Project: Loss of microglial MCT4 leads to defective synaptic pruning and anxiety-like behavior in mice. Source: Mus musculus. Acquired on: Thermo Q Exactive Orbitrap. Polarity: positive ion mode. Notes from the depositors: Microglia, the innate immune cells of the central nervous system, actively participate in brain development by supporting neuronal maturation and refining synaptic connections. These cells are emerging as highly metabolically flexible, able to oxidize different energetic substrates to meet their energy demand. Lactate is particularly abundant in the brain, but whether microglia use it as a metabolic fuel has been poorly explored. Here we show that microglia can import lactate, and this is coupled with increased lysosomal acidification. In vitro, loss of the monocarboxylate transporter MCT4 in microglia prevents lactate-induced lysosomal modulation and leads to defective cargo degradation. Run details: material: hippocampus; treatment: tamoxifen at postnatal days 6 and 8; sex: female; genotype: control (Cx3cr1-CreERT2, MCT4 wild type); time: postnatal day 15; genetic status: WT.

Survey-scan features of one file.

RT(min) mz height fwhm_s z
2.89 87.836 3.6e3 10 -
2.89 83.280 2.9e3 3 -
2.89 101.074 2.7e3 7 -
2.89 252.175 2.7e3 35 -
2.89 825.560 2.5e3 3 -
2.89 775.603 2.0e3 8 -
2.90 74.071 2.8e4 2 -
2.90 383.331 1.4e4 5 -
2.90 411.362 8.3e3 3 -
2.90 384.335 6.6e3 3 -
2.90 381.316 5.1e3 4 -
2.90 393.352 2.3e3 3 -
2.92 106.951 6.7e3 9 -
2.92 138.058 3.2e3 14 -
2.92 110.522 4.5e3 2 -
2.92 421.285 2.8e3 4 -
2.93 284.295 3.0e3 6 -
2.93 84.945 2.9e3 6 -
2.93 226.159 2.4e3 26 -
2.94 84.284 4.3e3 3 -
2.94 837.526 3.9e3 8 1
2.94 89.953 2.5e3 7 -
2.95 114.066 5.7e4 2 -
2.95 110.020 5.5e4 3 -
2.95 270.279 4.4e4 2 1
2.95 84.058 1.7e4 5 -
2.95 152.022 4.9e3 2 -
2.95 530.324 3.0e3 13 1
2.95 136.048 2.0e3 4 -
2.96 369.352 3.9e4 6 -
2.96 228.196 8.9e3 2 -
2.96 244.191 5.6e3 2 -
2.96 226.180 5.2e3 3 -
2.96 777.554 2.0e3 18 -
2.97 153.139 7.8e4 6 -
2.97 81.045 7.7e4 2 -
2.97 85.040 2.7e4 3 -
2.97 98.071 8.4e3 4 -
2.97 117.066 6.8e3 2 -
2.97 85.076 6.1e3 5 -
2.97 174.938 2.6e3 7 -
2.97 226.952 2.2e3 5 -
2.97 134.045 2.1e3 5 -
2.97 139.050 1.9e3 14 -
2.98 146.981 3.1e5 5 -
2.98 798.542 3.5e4 3 1
2.98 820.526 1.7e4 3 1
2.98 770.510 1.6e4 3 -
2.98 370.355 1.4e4 5 1
2.98 848.557 8.2e3 2 1
2.98 836.522 8.1e3 7 -
2.98 772.528 8.0e3 11 1
2.98 846.541 7.4e3 4 1
2.98 375.215 6.0e3 4 -
2.98 81.505 4.5e3 5 -
2.98 84.284 4.4e3 5 -
2.98 87.398 4.0e3 3 -
2.98 84.731 3.8e3 5 -
2.98 882.503 2.9e3 5 -
2.98 866.529 2.7e3 5 -
2.98 797.529 2.6e3 5 -
2.98 86.059 2.6e3 9 -
2.98 111.092 2.6e3 5 -
2.98 410.849 2.5e3 10 -
2.98 326.887 2.5e3 5 -
2.98 783.071 2.4e3 6 -
2.98 342.861 2.3e3 5 -
2.98 494.810 2.2e3 4 -
2.98 426.823 1.9e3 4 -
2.99 334.311 1.2e4 2 1
2.99 83.280 2.9e3 7 -
3.00 101.071 4.8e5 40 -
3.00 69.045 9.0e4 9 -
3.00 153.139 8.1e4 2 -
3.00 84.057 1.7e4 3 -
3.00 110.522 5.4e3 5 -
3.00 130.087 2.6e3 6 -
3.00 174.128 2.0e3 5 -
3.01 89.507 4.9e3 19 -
3.01 256.264 3.6e3 4 -
3.02 81.045 9.5e4 2 -
3.02 366.374 5.7e4 3 1
3.02 85.040 3.3e4 3 -
3.02 179.093 1.3e4 3 -
3.02 95.060 1.0e4 3 -
3.02 98.071 8.8e3 2 -
3.02 114.074 4.9e3 3 -
3.02 75.055 4.6e3 2 -
3.02 100.039 3.7e3 6 -
3.03 284.295 3.9e4 2 1
3.04 110.020 4.6e4 7 -
3.04 384.348 1.3e4 4 1
3.04 296.295 9.7e3 3 -
3.04 328.322 2.7e3 2 -
3.06 338.342 9.4e3 5 -
3.07 85.169 2.6e3 2 -
3.07 83.280 2.4e3 5 -
3.08 146.981 3.7e5 3 -
3.08 69.045 1.1e5 5 -
3.08 774.544 7.7e4 19 1
